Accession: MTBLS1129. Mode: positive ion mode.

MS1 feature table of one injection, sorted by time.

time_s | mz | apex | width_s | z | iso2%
162 | 758.770 | 2.9e4 | 2 | - | -
162 | 373.842 | 1.8e4 | 2 | 3 | -
162 | 948.965 | 7.5e3 | 3 | - | -
162 | 461.268 | 6.9e3 | 2 | - | -
163 | 698.370 | 1.3e4 | 3 | 2 | -
163 | 759.369 | 1.2e4 | 3 | - | -
163 | 607.840 | 8.5e3 | 2 | - | -
163 | 177.951 | 5.5e3 | 4 | - | -
163 | 481.257 | 1.8e4 | 2 | 2 | -
163 | 465.922 | 1.7e4 | 2 | 3 | -
163 | 567.954 | 7.7e3 | 2 | 3 | -
163 | 508.937 | 7.5e3 | 2 | 3 | -
163 | 272.936 | 7.4e3 | 2 | - | -
163 | 486.749 | 7.1e3 | 2 | - | -
163 | 632.833 | 6.9e3 | 2 | 2 | -
163 | 517.259 | 6.6e3 | 3 | 2 | -
163 | 553.289 | 6.4e3 | 3 | - | -
163 | 486.423 | 6.0e3 | 2 | - | -
163 | 273.951 | 5.2e3 | 3 | - | -
163 | 573.308 | 3.2e4 | 2 | 2 | -
163 | 512.261 | 2.3e4 | 2 | - | -
163 | 521.246 | 1.8e4 | 2 | - | -
163 | 364.185 | 1.6e4 | 3 | - | -
163 | 520.997 | 1.6e4 | 2 | 2 | -
163 | 698.377 | 1.5e4 | 3 | 2 | -
163 | 694.656 | 1.1e4 | 2 | - | -
163 | 430.261 | 8.7e3 | 2 | - | -
163 | 377.178 | 8.7e3 | 2 | 3 | -
163 | 551.629 | 8.5e3 | 2 | 3 | -
163 | 416.996 | 7.9e3 | 2 | - | -
163 | 403.237 | 7.8e3 | 2 | - | -
163 | 486.585 | 6.7e3 | 2 | - | -
163 | 574.316 | 5.8e3 | 2 | - | -
163 | 589.112 | 5.7e3 | 2 | - | -
163 | 622.323 | 5.7e3 | 2 | - | -
163 | 521.751 | 5.7e3 | 2 | - | -
163 | 534.684 | 5.5e3 | 2 | - | -
163 | 583.899 | 5.2e3 | 2 | - | -
164 | 530.482 | 1.1e4 | 2 | - | -
164 | 534.891 | 8.4e3 | 2 | - | -
